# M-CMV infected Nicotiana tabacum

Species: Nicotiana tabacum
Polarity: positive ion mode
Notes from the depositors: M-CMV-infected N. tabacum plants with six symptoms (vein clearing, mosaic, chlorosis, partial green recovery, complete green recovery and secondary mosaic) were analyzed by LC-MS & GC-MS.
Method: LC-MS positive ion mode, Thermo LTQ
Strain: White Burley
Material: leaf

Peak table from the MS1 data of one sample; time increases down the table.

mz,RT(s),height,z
461.4,217,2.4e4,-
616.2,217,2.3e4,-
272.3,217,2.0e4,-
579.2,217,2.0e4,-
347.3,217,1.8e4,-
341.4,217,1.7e4,-
387.3,217,1.6e4,-
348.4,217,1.6e4,-
617.2,217,1.6e4,-
672.3,217,1.6e4,-
388.3,217,1.4e4,-
431.0,217,1.4e4,-
724.8,217,1.3e4,-
497.0,217,1.3e4,-
468.4,217,1.3e4,-
352.3,217,1.2e4,-
588.0,217,1.0e4,-
564.6,217,1.0e4,-
487.4,217,3.9e4,-
610.3,217,2.9e4,-
330.5,217,2.7e4,-
140.2,217,2.6e4,-
302.3,217,2.3e4,-
451.3,217,2.1e4,-
178.2,217,1.9e4,-
298.1,217,1.8e4,-
313.3,217,1.6e4,-
324.2,217,1.4e4,-
468.7,217,1.4e4,-
399.3,217,1.3e4,-
466.5,217,1.2e4,-
615.2,217,1.1e4,-
329.8,217,2.8e4,-
292.3,217,1.9e4,-
482.3,217,1.6e4,-
285.2,217,1.4e4,-
297.1,217,1.4e4,-
714.5,217,1.1e4,-
538.3,217,1.0e4,-
357.3,218,2.2e4,-
303.5,218,2.1e4,-
260.3,218,1.8e4,-
696.6,218,1.2e4,-
700.2,218,5.7e4,1
722.4,218,1.1e4,-
380.3,219,2.2e4,-
225.2,219,2.1e4,-
86.3,219,2.4e4,-
343.4,219,2.1e4,-
94.1,219,1.9e4,-
80.2,219,1.4e4,-
350.3,219,2.8e4,-
299.3,219,2.3e4,-
395.1,219,1.4e4,-
460.5,219,1.1e4,-
327.4,220,3.0e4,-
328.5,220,1.3e4,-
290.5,220,1.1e4,-
540.3,220,1.0e4,-
325.3,220,2.0e4,-
839.5,220,1.9e4,1
356.4,220,1.4e4,-
750.2,220,1.2e4,-
290.3,220,1.1e4,-
218.2,221,6.0e4,-
124.0,221,3.9e4,-
406.1,221,2.1e4,-
208.1,221,2.0e4,-
334.3,221,2.0e4,-
459.4,221,1.4e4,-
480.3,221,1.1e4,-
534.1,221,1.1e4,-
541.3,221,1.0e4,-
411.4,221,3.5e4,-
518.7,221,2.4e4,-
485.5,221,1.5e4,-
276.2,221,1.1e4,-
388.2,222,5.6e4,1
823.3,222,5.4e4,-
378.3,222,2.6e4,-
468.4,222,2.4e4,-
686.3,222,2.2e4,1
434.3,222,2.1e4,1
478.4,222,2.0e4,-
377.4,222,1.4e4,-
346.3,222,1.3e4,-
237.2,222,1.3e4,-
415.4,222,1.2e4,-
469.4,222,1.2e4,-
491.6,222,1.2e4,-
510.6,222,1.1e4,-
284.2,222,1.0e4,-
359.3,222,1.0e4,-
379.4,222,4.6e4,-
90.1,222,2.5e4,-
364.4,222,2.2e4,-
439.5,222,1.7e4,-
321.4,222,1.6e4,-
216.3,222,1.5e4,-
387.5,222,1.5e4,-
413.6,222,1.4e4,-
308.4,222,1.3e4,-
472.4,222,1.3e4,-
361.3,222,1.1e4,-
145.0,222,2.6e4,-
354.3,222,1.5e4,-
146.1,222,1.4e4,-
353.3,222,1.1e4,-
85.0,223,2.2e4,-
162.1,223,1.7e4,-
486.5,223,1.0e4,-
350.5,224,3.2e4,-
273.2,224,1.9e4,-
390.4,224,1.5e4,-
351.6,224,1.4e4,-
126.1,224,1.1e4,-
759.9,224,1.1e4,-
209.2,225,3.7e4,-
272.0,225,2.2e4,-
365.2,225,1.8e4,-
544.5,225,1.3e4,-
360.2,225,1.5e4,-
517.4,225,1.2e4,-
451.3,225,1.1e4,-
430.2,225,1.1e4,-
285.3,226,4.5e4,1
401.4,226,3.1e4,-
92.2,226,1.8e4,-
594.8,226,1.7e4,-
176.1,226,1.7e4,-
271.2,226,1.6e4,-
242.2,226,1.4e4,-
440.8,226,1.1e4,-
839.3,226,5.1e4,1
239.2,226,4.1e4,-
270.2,226,2.3e4,-
331.3,226,1.6e4,-
821.3,226,1.6e4,1
247.2,226,1.3e4,-
348.3,226,1.3e4,-
461.5,226,1.0e4,-
294.2,227,3.3e4,-
244.2,227,2.3e4,-
295.2,227,1.9e4,-
296.1,227,1.9e4,-
474.5,227,1.7e4,-
342.3,227,1.2e4,-
373.3,227,1.2e4,-
347.4,227,1.1e4,-
346.2,227,1.1e4,-
456.5,227,1.0e4,-
492.5,227,3.9e4,-
493.5,227,3.2e4,1
362.4,227,1.9e4,-
98.9,227,1.9e4,-
345.4,227,1.4e4,-
236.1,228,5.2e4,-
457.5,228,1.4e4,-
264.2,228,1.3e4,-
281.2,228,1.9e4,-
269.3,228,1.6e4,-
225.2,229,2.6e4,-
490.5,229,1.1e4,-
315.4,229,3.1e4,-
534.1,229,2.9e4,1
423.5,229,2.2e4,1
283.3,229,1.4e4,-
299.1,230,5.2e4,-
172.1,230,4.2e4,-
149.1,230,3.6e4,-
300.1,230,2.3e4,-
298.2,230,1.8e4,-
313.1,230,1.5e4,-
282.1,230,1.2e4,-
167.0,230,5.1e4,-
312.2,230,1.2e4,-
185.1,231,4.3e4,-
224.1,231,2.0e4,-
233.4,231,1.5e4,-
258.2,231,1.8e4,-
241.1,231,1.6e4,-
325.3,231,1.4e4,-
345.3,231,1.3e4,-
263.2,231,1.1e4,-
378.1,232,3.0e4,-
319.2,232,2.9e4,-
377.2,232,2.7e4,-
361.3,232,2.5e4,-
383.4,232,2.2e4,-
379.2,232,2.1e4,-
382.4,232,1.8e4,-
360.4,232,1.5e4,-
359.3,232,1.5e4,-
411.5,232,1.1e4,-
406.3,232,1.0e4,-
259.2,232,2.4e4,-
188.1,232,1.6e4,-
393.3,232,2.7e4,-
445.3,232,1.9e4,-
389.3,233,2.3e4,-
388.2,233,2.1e4,-
397.4,233,2.0e4,-
390.5,233,1.7e4,-
666.1,233,1.5e4,-
482.6,233,1.3e4,-
278.5,233,4.0e4,-
821.2,233,3.5e4,1
321.3,233,1.5e4,-
823.3,234,2.1e4,1
456.6,234,2.0e4,-
313.3,234,1.4e4,-
501.3,234,1.4e4,-
395.4,235,5.3e4,1
473.5,235,2.1e4,-
374.2,235,1.5e4,-
476.5,235,4.9e4,-
477.5,235,3.6e4,1
332.4,235,1.6e4,-
472.6,235,1.0e4,-
228.1,235,6.0e4,-
171.2,235,5.7e4,-
233.2,235,4.6e4,-
483.1,235,2.2e4,-
193.2,235,1.7e4,-
293.3,236,3.4e4,-
229.1,236,2.0e4,-
319.2,236,2.3e4,-
363.3,236,1.7e4,1
367.3,236,1.4e4,-
468.1,236,1.4e4,-
519.2,236,1.4e4,-
414.3,236,1.3e4,-
231.3,236,1.3e4,-
505.3,236,1.2e4,-
362.2,237,2.4e4,-
338.3,237,1.2e4,-
357.3,237,1.7e4,-
316.3,237,1.6e4,-
286.4,237,1.6e4,-
334.3,237,1.0e4,-
355.3,238,3.0e4,-
356.3,238,2.2e4,-
333.2,238,2.0e4,-
317.3,238,1.3e4,-
351.1,238,1.3e4,-
315.2,238,1.2e4,-
310.3,238,1.2e4,-
358.3,238,1.0e4,-
467.3,238,1.0e4,-
238.1,238,4.1e4,-
189.1,238,3.9e4,-
305.3,238,3.2e4,1
255.2,238,1.2e4,-
359.3,238,1.2e4,-
308.4,238,1.2e4,-
354.5,238,1.1e4,-
489.5,238,1.4e4,1
218.2,239,3.0e4,-
446.4,239,1.2e4,-
303.4,239,4.0e4,-
326.3,239,3.3e4,1
401.2,239,1.3e4,-
405.2,239,1.1e4,-
603.2,240,3.2e4,-
323.4,240,2.9e4,-
604.3,240,2.5e4,1
318.3,240,2.5e4,-
402.4,240,1.4e4,-
299.4,240,1.8e4,-
262.2,240,1.6e4,-
624.0,240,1.4e4,-
457.2,240,1.3e4,-
479.4,240,1.3e4,-
398.4,240,1.0e4,-
212.1,241,2.5e4,-
264.2,241,1.7e4,-
290.1,241,1.7e4,-
823.1,241,2.7e4,-
226.3,241,2.3e4,-
511.5,241,1.0e4,-
454.4,241,1.6e4,-
289.3,241,1.2e4,-
282.1,242,3.8e4,1
224.1,242,3.3e4,-
225.2,242,2.5e4,-
308.2,242,2.2e4,-
346.2,242,2.2e4,-
221.3,242,1.8e4,-
247.2,242,1.7e4,-
451.2,242,1.3e4,-
536.2,242,1.1e4,-
313.2,242,1.4e4,-
307.6,242,1.3e4,-
147.1,243,1.9e4,-
230.1,243,1.2e4,-
458.4,243,1.0e4,-
246.1,243,5.7e4,-
481.5,243,3.9e4,1
413.4,243,2.4e4,-
251.2,243,1.8e4,-
475.7,243,1.7e4,-
373.4,243,1.3e4,-
917.1,243,1.2e4,-
179.2,244,1.8e4,-
368.3,244,1.3e4,-
823.4,244,5.1e4,1
845.5,244,1.7e4,1
89.1,244,1.2e4,-
277.2,244,1.0e4,-
533.5,244,1.0e4,-
192.1,245,1.8e4,-
292.3,245,1.7e4,-
294.2,245,2.1e4,-
105.9,245,5.4e4,-
308.2,245,2.2e4,-
392.2,245,2.2e4,-
327.3,245,1.1e4,-
440.6,245,1.1e4,-
265.2,245,1.0e4,-
103.1,246,1.6e4,-
286.3,246,1.5e4,-
452.5,246,1.7e4,-
451.3,246,1.6e4,-
838.1,247,2.8e4,-
452.2,247,1.0e4,-
244.2,247,3.9e4,-
843.5,247,3.4e4,1
268.2,247,2.3e4,-
249.1,247,2.1e4,-
536.3,247,1.4e4,-
844.4,247,1.4e4,-
269.2,247,1.1e4,-
144.1,247,1.0e4,-
354.2,247,1.0e4,-
243.4,248,1.6e4,-
298.2,248,1.3e4,-
469.4,248,1.2e4,1
837.8,248,1.2e4,1
524.3,248,1.0e4,-
231.3,248,1.2e4,-
594.3,250,2.4e4,-
233.2,250,1.6e4,-
599.5,250,1.3e4,1
209.2,251,3.3e4,-
553.3,251,2.3e4,-
520.1,251,2.0e4,1
525.3,251,2.0e4,-
752.3,251,2.0e4,-
548.3,251,1.6e4,1
345.4,251,1.1e4,-
898.1,251,1.1e4,-
560.5,251,1.0e4,-
610.3,251,1.0e4,-
299.2,251,5.2e4,-
241.2,251,3.9e4,-
216.2,251,3.2e4,-
389.3,251,3.2e4,-
757.7,251,1.5e4,-
92.2,251,1.4e4,-
242.2,251,1.4e4,-
640.5,251,1.3e4,1
538.2,251,1.1e4,-
500.2,251,1.1e4,-
238.3,251,1.1e4,-
483.1,251,4.1e4,1
353.2,251,3.9e4,1
505.4,251,2.0e4,-
412.4,251,1.9e4,-
323.2,251,1.1e4,-
287.2,252,1.7e4,-
160.2,252,1.6e4,-
363.2,252,1.6e4,1
331.3,252,1.5e4,-
329.4,252,1.3e4,-
805.3,252,1.3e4,1
837.2,252,1.2e4,1
987.4,252,1.2e4,-
369.4,252,1.1e4,-
407.3,253,5.5e4,1
402.2,253,4.6e4,1
226.1,253,2.7e4,-
347.3,253,1.9e4,-
325.4,253,1.1e4,-
218.1,253,2.3e4,-
254.2,253,1.4e4,-
478.5,253,1.4e4,-
406.1,253,1.2e4,-
537.3,253,1.1e4,-
432.4,253,1.1e4,-
523.4,254,1.7e4,-
240.2,254,1.7e4,-
357.3,254,1.6e4,-
282.2,254,1.5e4,-
405.3,254,1.0e4,-
193.1,254,1.8e4,-
255.2,254,1.7e4,-
522.4,254,1.4e4,-
356.3,254,1.3e4,-
326.3,254,1.1e4,-
410.5,254,1.0e4,-
